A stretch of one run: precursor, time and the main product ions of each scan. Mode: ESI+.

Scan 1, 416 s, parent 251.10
189.1001,1.2
191.0440,1.1
192.0845,1.5
205.1018,2.9
206.1317,1.3
207.0598,2.5
208.1507,9.9
209.1191,2.9
215.0683,1.7
223.0973,1.8
232.0881,4.7
233.0251,100.0
234.0009,3.0

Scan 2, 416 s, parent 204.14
81.0440,2.0
92.9116,13.2
94.9637,2.5
96.9514,2.7
98.8781,3.1
107.0735,9.8
109.1110,8.3
113.0413,5.3
125.9940,15.1
127.0061,4.6
135.0366,54.3
137.9825,4.8
143.0679,4.7
143.9963,3.2
148.0093,1.8
153.0331,5.5
157.0584,3.4
157.9619,2.3
161.0756,3.0
161.9188,3.4
167.9455,12.7
169.0042,58.7
172.0494,2.2
176.0169,7.5
186.0734,100.0
187.0716,41.8
188.9800,3.7
195.1693,1.9

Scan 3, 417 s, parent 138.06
69.0338,8.1
71.9424,10.5
80.9025,6.4
82.0620,22.1
83.9897,5.8
94.0973,6.4
94.9794,29.3
96.0703,99.8
96.9588,20.4
97.9634,6.3
107.8697,2.3
108.9092,14.9
109.9501,99.2
110.9762,39.0
119.9029,100.0
121.0170,38.5

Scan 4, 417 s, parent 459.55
370.1595,5.2
378.2182,3.7
379.2695,4.4
382.2412,4.4
388.2287,4.3
395.2114,5.2
396.1568,3.9
397.1029,4.6
398.2426,3.5
399.2625,4.0
400.1766,4.4
401.3447,3.1
404.9548,3.0
413.0870,8.6
414.0157,11.9
415.1012,18.8
416.1427,16.1
423.0635,22.8
423.9796,15.4
425.0898,2.9
428.1830,3.8
431.2104,4.9
432.1602,3.8
440.6691,5.1
441.1948,100.0
442.1794,82.2
443.2070,9.8
450.3325,4.8

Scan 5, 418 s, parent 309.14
208.1331,3.1
222.1838,3.2
231.2031,3.6
235.1220,5.1
236.1186,4.5
244.2253,6.0
245.0316,4.3
246.1839,8.1
247.1960,8.1
248.2018,13.3
249.1318,10.3
250.2258,11.0
261.0910,3.2
262.1951,5.0
263.1489,13.0
264.1238,11.1
265.0909,13.9
267.0131,4.2
272.0310,7.9
273.0949,11.5
277.1081,3.0
278.0382,3.0
280.1182,4.1
281.0642,4.6
290.1910,50.4
291.1229,100.0
292.1055,20.3
300.2458,3.3

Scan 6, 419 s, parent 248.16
84.9118,1.9
113.0917,1.7
162.1168,2.1
174.0750,2.1
176.1147,2.7
185.2146,2.3
186.0538,2.5
187.0656,2.4
188.0875,7.8
188.9856,6.8
190.1048,2.5
192.0757,2.2
202.0115,22.1
203.0907,5.0
204.0270,11.0
205.0337,3.4
206.1051,3.7
206.9649,2.4
212.0844,2.2
213.2162,1.9
216.2105,2.3
218.1538,5.0
219.1575,2.2
220.1448,9.0
225.7985,1.9
230.1227,100.0
231.1562,14.8
238.9072,3.8

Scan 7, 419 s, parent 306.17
174.1737,4.9
176.2125,3.6
177.2104,5.7
190.1116,3.6
192.1628,3.3
204.0977,3.0
204.9745,3.4
206.0876,3.8
218.1776,4.5
231.1031,3.4
232.1550,6.8
242.0976,4.1
244.1975,6.1
245.1530,4.8
246.0848,9.8
247.0199,6.1
248.1050,4.1
260.1120,21.3
261.0504,8.4
262.1725,18.0
263.1057,3.4
264.1298,4.3
270.0915,8.1
276.9784,3.4
278.2227,6.1
287.1080,12.4
288.1187,100.0
289.0537,28.7

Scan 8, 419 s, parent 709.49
365.1304,5.5
380.2869,4.6
468.2487,4.0
529.0458,5.7
542.7461,4.3
567.1953,7.0
605.2244,4.6
606.3184,4.5
611.1369,4.2
628.9731,8.0
647.2480,16.2
648.3989,8.6
648.9795,5.9
650.2015,4.2
654.9193,7.1
663.1373,5.9
664.2108,6.2
664.7564,6.1
665.3810,31.9
666.2792,4.8
673.1453,16.7
678.4017,5.7
682.7264,16.1
690.6778,7.6
691.2415,100.0
692.1342,50.2
693.1426,4.6
700.4442,10.8

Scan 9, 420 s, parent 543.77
424.2149,3.5
454.1364,3.3
463.1439,3.4
471.2426,2.9
479.1269,3.3
480.0952,2.9
481.1805,8.5
482.1895,9.8
483.2213,3.1
484.2115,3.7
490.2281,8.5
491.0392,7.1
497.1624,5.3
498.2036,10.0
499.1240,19.4
500.1837,14.6
500.8921,4.6
507.0633,20.5
508.1349,19.1
509.0467,6.9
511.1967,7.9
513.3961,3.2
521.3616,4.7
525.0454,100.0
526.0748,89.0
526.9301,18.8
534.3094,7.5
535.0858,7.8

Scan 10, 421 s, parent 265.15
146.9720,1.6
151.9340,1.2
165.0683,1.1
165.9727,37.3
188.9793,1.5
191.1869,1.8
192.2148,1.4
193.0865,2.6
195.0861,3.8
202.1121,1.2
203.0915,2.7
204.0372,2.5
205.1261,3.2
206.1650,2.8
209.1633,2.1
219.0685,17.4
220.1082,1.5
221.0854,10.5
222.0695,2.3
223.1152,2.4
229.1838,3.1
230.0211,1.7
233.1389,1.6
235.1592,1.3
236.9975,4.9
247.0585,100.0
248.0311,7.1
256.1556,3.6

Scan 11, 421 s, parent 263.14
115.9839,6.8
120.0319,2.3
162.1600,1.4
176.1246,1.5
189.1527,1.5
190.0812,2.2
191.0241,2.0
202.0655,1.1
203.1638,2.2
204.0504,3.2
205.1070,1.4
206.9688,1.5
217.0048,6.7
218.0824,2.3
219.1623,6.7
220.1593,2.2
221.0789,4.0
227.0984,1.3
228.0511,1.4
231.1960,1.2
232.0120,1.3
233.1402,3.2
234.1621,3.6
235.1105,3.3
244.1479,9.9
245.1414,100.0
246.0520,10.8
254.1561,2.6

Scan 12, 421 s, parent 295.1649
135.9696,32.2
179.1145,2.7
194.1779,6.6
195.0164,2.7
206.1264,3.2
208.0014,2.7
222.0629,4.2
231.1977,3.5
232.1344,2.9
233.2189,6.9
234.0995,5.7
235.1058,7.4
236.0699,8.7
248.1774,4.0
249.1514,18.9
250.1297,7.0
251.1605,13.5
252.9717,2.8
258.1673,8.4
259.2160,14.3
260.2140,2.6
263.2767,3.2
265.2500,3.9
267.1584,5.4
276.1048,19.6
277.1455,100.0
278.0013,27.6
286.0187,5.2

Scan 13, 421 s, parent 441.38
323.2462,1.9
343.1783,2.3
344.1561,2.0
359.1057,2.2
361.0874,2.7
367.1124,2.3
377.2780,3.5
378.3734,2.6
379.2135,6.2
380.1975,7.5
381.2683,4.3
382.2741,3.3
388.1491,2.1
395.1379,15.8
396.2333,7.0
397.2018,7.7
398.1385,8.9
405.1105,11.0
406.1540,12.3
409.2260,3.0
410.3140,3.2
411.0079,2.6
413.2245,2.8
423.1345,100.0
424.1159,43.1
425.2078,2.9
431.7075,2.7
432.2673,3.9

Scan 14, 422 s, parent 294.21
166.0379,2.3
178.1289,5.1
193.0845,2.9
194.0795,6.3
206.0939,2.8
207.1294,2.3
208.1623,2.6
220.1951,2.8
222.2397,3.9
230.1703,7.5
232.1579,8.3
233.0481,2.3
234.1140,10.5
235.0639,3.0
236.1781,5.1
240.1547,2.3
248.0570,23.3
249.0707,4.5
250.1366,9.6
250.9793,2.5
252.1225,3.9
258.0884,20.5
259.1193,4.4
262.2350,3.5
266.0836,5.4
276.1553,100.0
277.0928,11.4
285.1905,4.1

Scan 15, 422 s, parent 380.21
164.1286,2.0
234.1955,1.8
236.0790,2.0
263.1766,1.6
264.2224,2.0
270.0467,1.9
281.2428,2.3
290.3121,2.7
292.0941,2.0
294.2245,2.2
300.2490,2.4
306.2103,3.7
308.1396,2.0
316.1974,2.3
318.2577,8.6
319.2913,2.0
320.1914,4.3
321.0966,1.9
334.1909,14.5
335.0892,2.6
336.1974,12.9
344.0949,10.6
345.0565,4.8
348.1250,2.4
352.1615,3.9
362.1206,100.0
363.0686,13.8
370.7849,2.1

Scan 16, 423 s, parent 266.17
148.1083,1.3
150.1292,1.3
152.0532,1.3
166.0606,6.2
166.9855,5.6
178.0919,2.2
180.0650,3.4
191.0149,1.3
191.9719,2.0
196.1442,1.8
204.1690,3.5
205.0420,1.8
206.1850,6.4
207.0677,2.7
208.1730,4.1
210.2438,1.9
220.0469,11.7
222.1603,6.4
224.1678,1.3
230.1477,4.2
231.0809,2.1
233.9976,3.5
236.0830,1.6
236.9812,2.2
237.9844,5.4
248.0816,100.0
249.0466,8.8
256.9514,2.0

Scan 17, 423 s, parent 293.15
182.0650,10.5
190.0139,2.0
203.0802,2.2
218.0864,2.2
219.0420,3.3
220.0744,2.9
227.0391,5.5
230.1187,3.0
231.0973,4.5
232.1394,8.7
233.0595,7.0
244.1507,2.2
245.0953,3.2
246.1664,6.6
247.1305,54.9
248.1636,15.8
249.1479,11.6
250.2173,2.7
251.2424,2.9
252.1071,3.8
257.1709,4.9
261.1297,4.0
263.2833,3.3
264.0826,2.0
265.1931,12.3
274.1965,25.0
275.1049,100.0
276.1374,13.3

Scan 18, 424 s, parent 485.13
323.2109,3.4
395.0501,2.6
396.1096,3.2
403.0466,4.1
405.1721,3.6
421.1541,3.0
422.3225,4.7
423.2795,4.2
424.2782,4.3
425.1968,7.2
430.2403,3.2
431.1154,5.5
438.1923,5.2
439.0327,10.6
440.1572,15.5
441.2979,15.1
442.1552,2.4
448.1517,6.7
449.0608,22.1
450.0508,11.4
453.1241,2.7
454.0100,2.5
457.1181,3.8
466.0851,63.3
467.1089,100.0
468.0974,21.2
475.3259,8.2
476.5054,9.4

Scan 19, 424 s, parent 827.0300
423.3406,5.7
428.2314,5.6
570.1072,5.7
599.3287,6.3
667.1404,5.7
693.9548,11.9
708.7681,6.2
715.9385,6.3
728.5334,7.6
738.3831,6.4
744.2433,8.8
746.2435,8.3
747.2847,7.8
757.9648,14.7
763.0695,5.7
764.0618,17.2
764.7143,7.7
765.4789,6.5
772.4841,15.3
782.2410,7.5
783.4315,13.4
790.1828,18.6
791.2505,18.3
800.6879,5.6
801.6417,6.3
808.1437,60.6
809.0897,100.0
810.2612,7.4

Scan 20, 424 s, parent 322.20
164.0744,2.5
190.1244,1.9
206.0849,1.7
218.1577,2.1
222.1187,2.6
232.1080,2.6
234.1627,1.9
236.1950,3.2
240.2415,1.8
248.0131,4.0
250.0896,2.5
258.0904,4.1
260.1009,6.1
261.1525,2.2
262.0667,7.7
266.2378,1.9
276.1440,15.7
277.0398,3.9
278.1071,13.2
280.0662,2.4
286.1260,10.5
287.0118,4.4
290.0883,2.5
292.1707,2.4
294.0399,3.7
304.0843,100.0
305.0820,20.1
312.8354,2.5

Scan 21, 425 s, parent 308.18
137.9476,6.6
178.1796,5.8
192.0667,3.7
208.0661,2.8
220.0908,4.3
222.0682,3.6
234.0839,3.0
236.1130,3.6
244.2053,7.7
246.1548,7.0
247.1754,3.2
248.2887,7.5
249.1220,3.3
250.1694,7.0
261.0341,3.0
262.1192,15.0
263.0577,6.3
264.1406,13.5
265.1289,2.8
272.0970,9.4
273.1190,4.2
276.1570,3.5
278.1479,4.7
280.1031,6.6
289.1414,10.7
290.1429,100.0
291.0945,23.5
299.2343,2.9

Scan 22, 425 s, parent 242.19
85.9067,1.6
95.0971,2.1
106.9394,1.7
134.9874,4.0
141.1281,2.8
143.0956,2.0
153.0521,3.3
162.1243,1.6
164.1910,4.8
170.1380,1.7
177.9764,2.0
182.0493,16.4
183.0625,4.1
185.9213,2.3
189.1402,2.5
196.1520,8.3
198.1039,3.6
199.1146,4.0
200.1353,36.4
206.1393,4.5
207.1410,28.1
210.0985,1.9
211.0152,1.9
212.2268,1.9
213.0286,2.4
214.1216,7.3
224.1299,100.0
225.0647,11.2

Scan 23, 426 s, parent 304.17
96.9219,32.4
125.1205,4.6
128.0056,4.8
141.9838,18.5
171.0388,28.7
189.1483,4.0
206.0802,6.7
214.0925,8.2
215.1787,4.2
218.1093,5.4
230.1667,9.7
231.1406,4.3
232.1544,5.4
242.1931,8.3
244.2664,9.4
245.0547,31.9
246.1136,5.3
258.1424,19.1
259.1575,5.9
260.1275,17.7
262.0332,5.8
268.1388,9.1
272.0249,3.5
274.0900,4.7
276.0555,8.8
285.1815,7.8
286.1493,100.0
287.0687,26.2

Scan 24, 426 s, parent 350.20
228.1200,3.5
232.1991,2.9
236.1755,3.3
246.1512,3.7
260.2288,3.8
270.1115,3.2
276.2849,4.6
278.2532,3.4
286.0029,3.7
287.1975,2.8
288.2166,8.9
289.1396,2.9
290.1935,7.2
291.1294,3.2
296.2057,3.7
303.2134,2.9
304.2257,18.3
305.2090,10.8
306.1702,18.0
307.1119,3.6
314.1775,14.8
315.0454,4.2
318.1709,3.5
319.1387,3.1
322.2108,5.7
331.2603,11.9
332.0912,100.0
333.0863,34.0

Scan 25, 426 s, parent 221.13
136.9453,1.7
139.0951,1.4
141.0616,1.6
147.1032,1.6
148.1539,1.3
150.1154,1.9
150.9736,3.3
160.9251,3.4
162.1074,1.8
163.1385,1.4
164.0767,2.3
165.0768,2.3
175.1775,7.7
176.0553,6.8
177.1247,4.9
178.0380,3.4
179.0231,6.1
188.9351,2.1
191.1136,3.6
192.0559,2.3
193.0479,5.6
199.0348,1.4
202.0411,7.9
203.0633,100.0
204.0657,9.2
205.0819,2.5
206.0078,1.3
211.9115,3.0

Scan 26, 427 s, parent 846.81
358.9812,9.5
499.3259,12.2
538.3267,9.4
548.4949,12.6
598.4644,10.9
610.1496,16.8
699.7147,10.5
703.2485,11.9
748.3145,15.6
765.0544,10.7
772.2781,14.9
774.4799,13.1
784.1407,42.1
793.2834,14.4
794.8806,15.9
800.5192,10.2
802.1230,34.2
803.3624,14.2
809.0385,11.8
810.0353,49.7
810.8185,20.9
811.6251,19.5
822.4459,9.5
824.8942,10.9
828.1518,100.0
828.7184,26.1
829.3512,69.0
837.6176,11.0

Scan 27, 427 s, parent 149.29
56.9415,3.7
81.0080,8.7
92.8810,4.0
93.9167,1.5
102.9714,8.1
105.9791,6.8
107.0462,18.5
108.0815,29.0
118.0529,4.0
119.9845,4.8
120.9845,96.7
122.1389,11.8
130.8932,100.0
132.0233,21.4
134.9673,4.5
140.1233,4.5

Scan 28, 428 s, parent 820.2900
323.2018,6.0
450.8539,6.5
519.0785,5.6
533.1647,6.2
558.0496,9.5
585.9281,6.6
637.0430,11.2
672.1635,9.0
683.3114,5.6
704.2898,8.4
706.8582,7.6
721.3300,6.9
722.2311,5.5
726.4751,6.3
732.6631,10.6
737.6570,5.6
739.2021,6.7
758.3411,6.2
766.1199,4.8
774.3629,10.5
776.2079,19.2
781.5347,7.1
784.1302,6.9
792.9628,16.5
801.3122,5.7
802.1566,100.0
803.0323,27.3
811.2377,7.5

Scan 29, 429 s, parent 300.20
221.8189,1.2
226.0044,1.5
228.0555,1.2
232.1245,1.1
236.2057,1.4
238.1273,2.3
240.0990,2.3
241.1099,1.9
242.1143,1.6
254.1302,6.1
255.0608,1.5
256.2245,5.5
257.1053,1.2
258.0827,2.7
264.0984,4.3
268.1213,1.3
271.1292,1.3
272.0727,4.4
273.0916,1.6
281.1940,2.4
282.0902,37.9
283.0851,100.0
285.1476,1.1
290.9595,1.9

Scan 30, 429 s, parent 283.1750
88.9129,53.5
132.9785,100.0
151.0413,2.8
161.1115,2.9
176.9682,81.8
195.0281,24.0
208.1780,3.1
209.1201,3.1
211.1565,5.0
220.1385,4.1
221.0555,13.7
222.1625,4.5
223.0301,8.8
224.1925,4.3
225.0803,6.2
236.9999,16.2
238.1726,5.8
239.0625,31.4
240.0242,3.3
247.0911,5.7
248.0907,3.1
253.0014,4.5
255.0986,8.9
264.1857,20.1
265.1007,90.0
266.1042,16.6
273.7294,3.7
274.2861,6.1

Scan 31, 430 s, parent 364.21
234.0776,2.8
250.1768,3.0
274.0799,3.0
275.2308,3.5
288.1707,3.3
290.0307,3.5
291.1373,2.6
292.0500,2.5
300.2565,4.1
302.1264,9.3
303.0752,6.3
304.0944,9.6
305.2451,3.3
317.1844,2.9
318.1653,19.2
319.1824,12.5
320.1721,20.3
321.2513,6.4
328.1824,11.8
329.1669,8.5
332.1276,5.8
334.3628,2.5
336.1620,5.0
345.1435,18.9
346.1337,100.0
346.9985,38.4
354.6811,2.9
355.4058,5.3

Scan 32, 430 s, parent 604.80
308.1853,3.2
416.3093,3.2
444.7712,3.1
456.6843,4.3
506.2033,3.3
523.2454,4.0
541.0402,5.1
542.1381,7.0
543.1874,10.2
544.2813,5.3
550.1918,2.6
551.1306,5.1
553.0683,3.1
554.1126,3.4
558.3754,6.9
559.1817,8.3
560.2635,15.6
561.1943,11.2
568.1368,15.9
569.0825,32.4
569.9426,2.6
572.3222,6.6
573.8503,2.8
583.1229,5.7
586.1794,79.1
587.1038,100.0
588.1807,10.2
595.1143,6.1

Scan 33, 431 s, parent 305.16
170.9865,1.7
185.0708,1.8
191.1346,1.7
202.1266,1.6
206.0987,14.7
207.1441,2.8
240.1515,1.6
241.0746,2.5
242.2094,2.3
243.1935,3.1
244.1883,5.0
245.0826,4.6
246.2513,3.5
258.2141,3.7
259.1319,7.3
260.2058,7.1
261.0739,9.6
262.1234,5.3
268.0476,1.8
269.0527,4.2
273.0531,3.3
276.1602,2.3
277.0537,3.5
286.1521,21.0
287.0603,52.8
288.1175,9.6
289.0449,1.7
305.1573,100.0

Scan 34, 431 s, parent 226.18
83.9433,50.6
95.1155,1.8
98.0076,2.0
106.9772,1.9
112.0792,3.7
135.1359,1.5
140.1220,3.2
149.0992,2.5
152.0526,7.9
153.9971,3.6
162.0402,1.7
162.9819,3.7
163.9572,2.7
164.9890,1.7
165.9616,17.7
170.1311,1.4
179.9272,12.5
180.9514,1.5
182.0196,4.5
183.1381,6.9
184.0739,2.9
190.0618,3.3
191.0733,2.6
194.1593,5.1
196.1723,2.2
198.1295,6.9
208.1431,100.0
208.9757,7.4

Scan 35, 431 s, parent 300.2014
213.0143,2.5
214.1359,3.4
219.2763,2.6
227.1615,3.6
228.2670,3.5
229.2072,3.4
230.0094,2.9
239.0562,3.4
240.2393,5.8
241.0407,4.8
242.0841,5.7
245.9895,2.7
255.0541,9.4
256.0391,9.7
257.1047,14.0
258.0120,5.0
259.1383,3.2
265.0657,6.6
266.2412,2.6
272.0636,5.2
273.0659,9.8
278.8707,3.4
282.1200,4.0
283.0623,100.0
284.1413,82.1
285.1048,3.0
285.8968,2.5
291.9763,9.8

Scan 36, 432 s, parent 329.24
213.0055,1.5
215.0858,2.0
229.2543,2.9
239.0522,2.1
241.1393,1.3
255.2096,1.4
256.0945,1.3
257.1325,1.7
265.0853,3.5
266.0899,1.4
267.2141,4.4
268.0416,3.2
269.1369,4.7
270.1679,3.0
271.1309,2.3
283.1557,28.8
284.1062,100.0
285.0709,7.5
286.1461,3.4
286.9822,2.8
293.0621,4.6
297.1571,2.5
301.1304,4.1
302.1599,1.4
311.1208,62.1
312.0827,19.9
314.1465,2.4
320.2101,3.1

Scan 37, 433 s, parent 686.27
325.2275,3.5
328.1099,4.4
404.1913,3.3
552.1069,4.5
562.2870,3.3
587.1390,4.4
596.1808,4.2
606.3411,7.4
613.0095,6.0
614.9150,4.1
622.3042,4.2
624.0297,17.3
624.8892,3.3
626.2976,4.6
632.2977,6.8
638.0117,4.0
640.2432,3.7
642.2256,12.5
649.4122,11.5
650.1237,11.5
651.1331,6.4
659.0873,4.0
661.6603,3.3
662.4546,3.4
667.2944,27.8
668.1791,100.0
669.0681,25.2
676.9969,5.5

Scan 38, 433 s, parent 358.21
113.9226,7.2
240.0597,2.5
244.2148,9.1
270.2191,3.2
283.2458,2.7
294.1328,4.0
295.0917,3.9
296.0913,6.3
297.2168,4.5
298.0797,13.5
299.1206,8.9
311.2975,3.6
312.1758,13.8
313.1644,6.6
314.0907,14.6
315.1514,3.2
316.2514,3.4
322.1067,10.9
322.9991,5.0
324.2036,4.1
326.1538,4.9
328.0945,2.7
330.2057,19.5
331.1785,5.0
339.1699,12.2
340.0772,100.0
341.1491,36.3
348.8884,3.6

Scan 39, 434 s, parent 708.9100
511.5572,4.1
524.0239,4.0
539.0437,4.6
545.2325,5.1
550.2700,4.1
553.8963,4.3
583.8391,3.6
610.4021,4.6
619.2617,3.5
628.1110,11.4
644.9094,4.5
646.0793,11.4
647.2422,8.6
649.4296,5.6
654.9393,5.4
663.0451,3.6
664.2437,18.1
665.1727,10.1
669.1479,6.7
671.9694,17.2
673.2227,17.0
684.6740,4.7
690.2050,100.0
691.2112,60.3
691.9911,4.0
692.8101,5.8
697.2698,4.3
699.1769,10.5

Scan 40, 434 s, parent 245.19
85.9757,100.0
118.0752,3.9
119.9583,2.6
129.1655,3.1
132.0759,6.9
144.1359,2.5
163.0858,2.7
163.9504,2.5
172.1431,2.6
175.0476,3.0
185.1465,8.5
186.1201,2.7
186.9615,4.2
189.1907,5.5
199.1691,30.9
200.0437,11.2
201.1278,8.3
202.1407,13.1
203.0919,10.2
205.2136,2.8
209.1609,5.2
214.1581,3.0
217.0101,26.2
227.0961,78.3
227.9417,22.2
229.1508,2.8
230.1365,4.4
235.9483,10.6

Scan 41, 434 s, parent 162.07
115.8937,1.4
118.9305,37.5
119.9056,100.0
134.0607,1.7
136.9045,1.7
137.8969,5.1
143.8147,3.5
145.0357,4.8

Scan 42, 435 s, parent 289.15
200.0392,2.7
200.9770,3.3
202.1037,3.4
203.0290,2.8
214.1805,3.5
215.1530,3.3
216.9807,3.0
226.1168,3.2
227.1483,3.9
228.1655,3.5
229.0428,7.3
230.0457,3.0
241.1239,3.0
242.0723,3.2
243.1256,9.7
244.1564,6.8
245.1466,12.6
246.0827,3.0
247.1452,3.9
253.0858,5.7
254.2222,3.0
257.0745,3.6
259.0308,3.0
261.1137,4.7
270.1407,13.4
271.1203,100.0
272.1054,10.9
289.1521,37.1

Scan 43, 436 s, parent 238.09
126.0050,3.2
138.1279,2.5
147.0780,3.2
150.1441,2.9
164.0645,5.6
168.1289,7.6
175.0517,2.6
178.0816,11.4
178.9982,5.3
180.1241,5.9
182.1234,3.5
191.0739,2.8
192.0731,13.5
193.0714,3.0
194.0352,6.7
195.0159,19.9
195.9540,29.2
202.1244,2.8
202.9899,2.7
206.0097,3.6
208.0068,2.8
209.1861,2.6
210.0656,23.7
219.0623,7.8
220.0992,100.0
221.0798,10.1
223.0738,27.3
229.1401,7.0

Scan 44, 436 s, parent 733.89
395.0916,6.0
397.0709,8.7
536.3052,7.4
594.4828,9.2
601.1422,7.2
610.2615,8.0
630.2817,5.7
634.2651,6.0
638.7778,6.3
652.4684,6.6
653.3690,13.9
654.8337,6.1
658.4493,6.4
660.2941,10.5
670.9791,9.1
688.0459,11.9
689.1900,30.6
690.2933,16.2
697.0812,28.9
698.1397,27.3
698.9479,7.3
702.7241,13.8
711.3347,5.1
714.4403,5.7
715.2682,100.0
716.1375,70.4
717.1854,6.7
724.5330,13.0

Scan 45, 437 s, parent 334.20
178.1290,2.5
200.1233,2.7
215.9866,2.4
220.2388,2.4
234.0957,3.1
246.2154,4.3
247.1844,2.4
260.1190,2.5
261.2881,6.3
262.1111,3.0
271.1129,2.8
272.0895,10.1
273.1725,2.6
274.1073,9.9
275.2200,2.9
276.0665,3.2
288.1151,16.7
289.0969,3.9
290.1713,18.1
291.1725,3.4
292.0111,2.5
298.2069,9.3
299.1145,5.2
304.1571,5.3
306.2267,6.5
316.1507,100.0
317.1215,25.2
324.9451,4.9

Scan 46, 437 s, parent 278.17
99.9786,2.3
164.1362,2.1
174.0449,2.4
176.1134,3.7
190.1119,4.0
191.1330,2.3
204.1002,4.7
206.0702,3.3
208.2510,3.4
214.2013,3.2
216.0487,3.6
218.0432,6.9
219.1472,3.6
222.1276,2.3
232.0996,13.2
233.1270,3.6
234.1403,14.3
236.1084,8.7
242.1847,6.9
242.9603,2.5
246.1518,7.6
248.2483,2.6
249.2773,2.4
250.1831,6.0
259.0015,2.1
260.1270,100.0
261.1052,15.4
268.9236,6.0

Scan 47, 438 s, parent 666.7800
364.1245,3.2
486.7521,3.4
520.9746,4.1
549.4054,3.5
550.0194,3.3
551.1116,5.5
586.0586,5.3
594.3987,3.2
603.3919,3.8
604.4442,5.0
605.2083,9.9
606.2396,3.8
607.3662,3.5
613.1268,14.4
619.1442,3.2
620.2272,4.0
621.0590,8.2
622.2575,14.6
623.2383,17.7
625.7722,4.4
630.0960,11.8
631.1219,26.2
634.8627,3.8
638.1863,5.1
648.2454,100.0
649.1678,73.9
650.1611,8.3
657.2548,11.9

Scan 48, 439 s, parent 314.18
216.1470,1.2
225.1305,1.2
227.9732,1.1
240.2071,1.1
250.1028,1.9
250.9792,1.4
252.1315,1.6
254.0623,3.6
255.1166,4.6
260.9838,1.1
268.0588,5.1
269.0555,1.8
270.0888,7.2
271.0649,1.1
278.2284,4.1
282.0242,2.0
286.2035,3.8
296.1108,34.7
297.0671,100.0
304.9141,1.8

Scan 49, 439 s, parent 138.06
68.9558,12.4
81.9791,6.8
92.0489,3.7
95.0362,10.1
95.9610,100.0
100.1208,1.4
108.1233,2.2
110.0162,60.5
111.0949,18.5
119.9273,84.3
121.0539,22.3
123.1173,3.9

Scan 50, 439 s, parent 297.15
102.9033,10.7
132.9915,4.6
146.9324,3.2
177.0242,5.8
190.9645,8.9
208.0731,4.3
208.9814,5.0
218.1240,3.8
222.0993,2.9
232.1385,3.0
233.2015,3.1
234.1315,3.1
235.0642,7.3
236.0872,5.2
237.0850,6.7
238.2308,4.1
250.0846,3.7
251.0939,31.2
252.1522,4.0
253.1167,14.5
260.1788,3.3
261.2163,5.8
268.0864,3.7
269.0209,5.4
278.1193,23.6
279.0934,100.0
280.1433,18.8
287.9478,5.8

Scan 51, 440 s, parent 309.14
181.0110,2.7
208.2292,3.7
232.1677,2.4
233.1070,2.5
234.0788,2.7
235.1203,2.7
244.1578,6.4
245.0866,4.0
246.0948,4.6
247.1455,7.9
248.1132,9.8
249.2754,6.8
250.1895,6.6
262.1847,12.0
263.1562,11.1
264.1523,11.7
265.1942,100.0
266.0867,5.1
272.2167,5.5
273.1074,8.8
274.2214,2.4
277.1016,3.5
280.0702,3.3
281.0890,3.6
290.1503,51.1
291.1300,94.2
292.0140,16.6
299.8677,4.3

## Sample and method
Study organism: Coral reef sea water
Mass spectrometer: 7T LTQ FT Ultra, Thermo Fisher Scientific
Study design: Dissolved organic matter in reef seawater was profiled to test how sponge metabolism changes its composition. Seawater entering (inhalant) and exiting (exhalent) two Caribbean sponge species was compared with off reef seawater.
Setting: near-shore hard bottom reef
Method: reverse phase LC, positive ESI, FT-ICR
Material: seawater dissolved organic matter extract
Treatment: off reef seawater
Data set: MetaboLights MTBLS281 - GNPS Sponge exhalent seawater contains a unique chemical profile of dissolved organic matter
MassIVE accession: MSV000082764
